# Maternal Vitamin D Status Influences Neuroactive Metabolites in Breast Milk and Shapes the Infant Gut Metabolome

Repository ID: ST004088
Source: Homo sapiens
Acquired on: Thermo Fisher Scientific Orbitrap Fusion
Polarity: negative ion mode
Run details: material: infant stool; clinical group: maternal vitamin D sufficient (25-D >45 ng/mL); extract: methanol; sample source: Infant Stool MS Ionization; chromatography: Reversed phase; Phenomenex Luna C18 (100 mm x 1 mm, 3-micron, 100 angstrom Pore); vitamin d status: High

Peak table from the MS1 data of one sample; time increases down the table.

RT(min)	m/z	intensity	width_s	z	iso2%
22.38	591.3897	2.0e4	39	-	-
22.40	112.9855	7.9e4	9	-	-
22.40	115.9206	4.3e4	4	-	-
22.40	146.9386	3.9e4	109	-	-
22.41	100.9335	3.2e4	23	-	-
22.41	176.8433	2.2e4	145	-	-
22.42	117.9286	5.2e4	4	-	-
22.42	545.2791	3.7e4	34	-	-
22.42	362.9553	2.4e4	7	-	-
22.42	477.2462	2.4e4	10	-	-
22.44	174.9561	4.4e4	118	-	-
22.45	115.9206	4.4e4	3	-	-
22.46	427.2158	1.1e5	27	-	-
22.47	190.9285	7.0e4	117	-	-
22.47	117.9286	5.1e4	2	-	-
22.49	112.9855	8.0e4	4	-	-
22.50	145.0506	3.3e4	28	-	-
22.50	483.2058	3.3e4	22	-	-
22.52	117.9286	5.1e4	4	-	-
22.52	115.9206	5.1e4	3	-	-
22.52	341.2441	4.8e4	10	1	-
22.52	295.2277	3.8e4	13	-	-
22.52	146.9233	2.0e4	8	-	-
22.53	362.9555	2.3e4	6	-	-
22.54	547.2947	7.3e4	38	-	-
22.54	516.3082	4.5e4	51	-	-
22.54	313.2383	4.2e4	11	-	-
22.54	526.2481	3.7e4	76	-	-
22.54	445.1900	3.5e4	23	1	-
22.54	438.2988	3.3e4	10	1	-
22.54	428.2191	3.1e4	26	-	-
22.54	485.2214	2.7e4	29	-	-
22.55	362.9829	2.4e4	12	-	-
22.56	144.0666	5.1e4	105	-	-
22.56	203.9366	2.2e4	147	-	-
22.56	115.9206	4.3e4	2	-	-
22.57	117.9286	5.2e4	6	1	-
22.57	459.1694	3.9e4	84	-	-
22.60	362.9846	2.5e4	3	-	-
22.64	526.3515	1.2e5	11	1	5
22.64	115.9206	4.4e4	6	-	-
22.66	362.9556	2.8e4	23	-	-
22.67	362.9825	2.6e4	5	-	-
22.68	112.9855	7.8e4	9	-	-
22.68	605.3989	2.4e4	8	-	-
22.70	115.9206	5.0e4	3	-	-
22.72	629.3669	2.0e4	10	1	37
22.74	117.0192	4.5e4	5	-	-
22.74	525.3393	3.1e4	9	-	-
22.75	117.9286	5.2e4	2	-	-
22.75	115.9206	4.5e4	2	-	-
22.76	233.1547	8.4e4	12	-	-
22.77	115.9206	4.3e4	3	-	-
22.78	524.3359	9.9e4	10	-	-
22.79	129.0557	7.2e4	27	-	-
22.79	117.0192	4.7e4	4	-	-
22.80	112.9855	7.7e4	8	-	-
22.80	144.9234	5.5e4	34	-	-
22.80	145.0506	2.9e4	6	-	-
22.81	117.9286	5.0e4	4	-	-
22.81	362.9827	2.4e4	8	-	-
22.84	556.3308	3.1e4	28	-	-
22.89	145.0506	3.0e4	4	-	-
22.89	399.2497	2.8e4	10	-	-
22.89	362.9832	2.6e4	7	-	-
22.93	117.9286	5.3e4	7	-	-
22.93	576.3319	2.0e4	10	-	-
22.93	362.9554	2.4e4	7	-	-
22.95	362.9827	2.7e4	11	-	-
22.96	112.9855	7.8e4	5	-	-
22.96	115.9206	5.1e4	10	-	-
22.96	244.1999	4.4e4	10	1	-
22.98	355.2598	3.6e4	10	1	-
22.99	144.9234	5.7e4	12	-	-
23.00	112.9855	7.9e4	4	-	-
23.00	117.9286	5.6e4	4	-	-
23.00	100.9335	3.5e4	33	-	-
23.01	115.9206	4.9e4	4	-	-
23.01	117.0192	4.8e4	5	-	-
23.03	129.0557	7.0e4	5	-	-
23.04	404.3015	2.6e4	11	1	-
23.04	117.9286	5.3e4	3	-	-
23.05	131.0713	6.1e4	44	-	-
23.06	145.0506	3.1e4	37	-	-
23.08	117.9286	5.5e4	4	-	-
23.08	362.9555	2.6e4	13	-	-
23.09	129.0557	7.1e4	31	-	-
23.10	146.9233	2.0e4	7	-	-
23.11	115.9206	5.0e4	6	-	-
23.13	362.9826	2.7e4	9	-	-
23.13	343.2274	2.0e4	15	-	-
23.14	497.2943	2.6e4	75	-	-
23.15	112.9855	8.5e4	5	-	-
23.15	117.9286	5.4e4	4	-	-
23.19	144.9234	6.9e4	39	-	-
23.19	231.9317	3.7e4	147	-	-
23.20	431.2107	3.8e4	20	-	-
23.21	117.9286	4.9e4	2	-	-
23.21	192.9288	3.1e4	100	-	-
23.21	146.9233	2.0e4	7	-	-
23.23	466.2938	8.8e4	11	1	-
23.25	112.9855	7.8e4	8	-	-
23.25	115.9206	5.0e4	7	-	-
23.27	115.9206	5.0e4	3	-	-
23.28	362.9827	2.4e4	10	-	-
23.30	117.9286	5.3e4	7	-	-
23.30	587.2871	7.7e4	11	1	9
23.30	362.9558	2.5e4	15	-	-
23.31	429.1950	6.4e4	25	-	-
23.32	115.9206	5.4e4	7	-	-
23.32	100.9335	3.4e4	4	-	-
23.33	112.9855	7.4e4	4	-	-
23.34	158.0823	1.2e5	16	-	-
23.34	117.9286	5.4e4	8	-	-
23.35	100.9335	3.8e4	3	-	-
23.36	112.9855	7.7e4	2	-	-
23.36	362.9829	2.7e4	4	-	-
23.36	462.2990	3.0e4	12	-	-
23.41	114.9340	2.9e4	88	-	-
23.41	524.2324	2.0e4	29	-	-
23.43	365.2304	2.1e4	11	1	-
23.44	298.2467	4.8e4	11	-	-
23.45	112.9855	8.2e4	6	-	-
23.45	100.9335	3.4e4	5	-	-
23.47	444.1777	2.7e4	26	-	-
23.47	362.9829	2.8e4	9	-	-
23.48	427.1794	7.0e4	21	-	-
23.48	117.9286	6.0e4	5	-	-
23.48	362.9555	2.6e4	8	-	-
23.51	100.9335	3.9e4	8	-	-
23.52	115.9206	5.9e4	2	-	-
23.52	178.8430	2.2e4	145	-	-
23.53	443.1743	1.1e5	30	-	-
23.53	414.2034	2.8e4	22	-	-
23.53	577.3741	2.0e4	11	-	-
23.56	115.9206	5.4e4	6	-	-
23.56	117.9286	5.3e4	3	-	-
23.58	486.2530	2.4e4	23	1	-
23.58	471.3802	2.3e4	10	1	-
23.58	158.0823	1.1e5	18	-	-
23.58	129.0556	5.8e4	3	-	-
23.58	145.0506	2.9e4	10	-	-
23.60	413.2001	1.0e5	24	-	-
23.61	112.9855	7.8e4	2	-	-
23.61	492.3095	2.5e4	11	1	-
23.62	589.3027	5.9e4	9	1	10
23.62	513.2892	3.4e4	36	-	-
23.63	112.9855	8.5e4	7	-	-
23.63	362.9556	2.9e4	17	-	-
23.63	132.9234	2.1e4	92	-	-
23.64	114.9340	2.5e4	29	-	-
23.65	131.0713	5.7e4	3	-	-
23.67	362.9829	2.8e4	9	-	-
23.68	115.9206	5.4e4	4	-	-
23.69	112.9855	8.1e4	3	-	-
23.69	117.9286	5.9e4	7	-	-
23.70	131.0713	5.8e4	9	-	-
23.72	129.0557	5.7e4	10	-	-
23.73	144.9234	6.2e4	6	-	-
23.73	267.1438	3.2e4	93	-	-
23.74	115.9206	5.4e4	3	-	-
23.75	112.9855	7.7e4	7	-	-
23.77	117.9286	5.5e4	5	-	-
23.77	145.0506	2.7e4	7	-	-
23.77	362.9832	2.5e4	8	-	-
23.78	100.9335	4.1e4	7	-	-
23.80	487.2371	2.3e4	28	-	-
23.81	266.1513	8.5e4	103	1	7
23.81	115.9206	5.7e4	6	-	-
23.82	131.0713	5.4e4	8	-	-
23.83	362.9553	2.7e4	8	-	-
23.84	129.0557	5.8e4	12	-	-
23.86	284.2231	4.0e4	10	-	-
23.87	117.9286	5.6e4	3	-	-
23.87	269.2123	3.0e4	11	-	-
23.88	547.2948	5.3e4	33	1	-
23.89	489.3004	3.6e4	10	1	-
23.90	117.9286	5.5e4	3	-	-
23.90	362.9820	2.5e4	3	-	-
23.90	146.9233	2.1e4	5	-	-
23.91	112.9855	8.1e4	4	-	-
23.91	145.0506	2.7e4	5	-	-
23.93	362.9826	3.0e4	8	-	-
23.94	199.0435	2.3e4	27	-	-
23.95	589.3027	7.0e4	13	1	7
23.96	115.9206	5.9e4	13	-	-
23.96	546.2649	3.0e4	26	1	-
23.96	158.0823	1.1e5	54	-	-
23.96	117.9286	5.6e4	3	-	-
23.96	362.9560	2.7e4	16	-	-
23.97	546.2543	2.4e4	28	-	-
23.98	131.0713	5.6e4	23	-	-
23.99	117.0192	4.2e4	27	-	-
24.00	112.9855	8.0e4	5	-	-
24.00	144.9234	7.2e4	22	-	-
24.00	100.9335	4.1e4	3	-	-
24.00	162.9824	3.4e4	15	-	-
24.02	117.9286	5.2e4	3	-	-
24.03	129.0557	5.1e4	7	-	-
24.03	450.2989	2.0e4	9	1	-
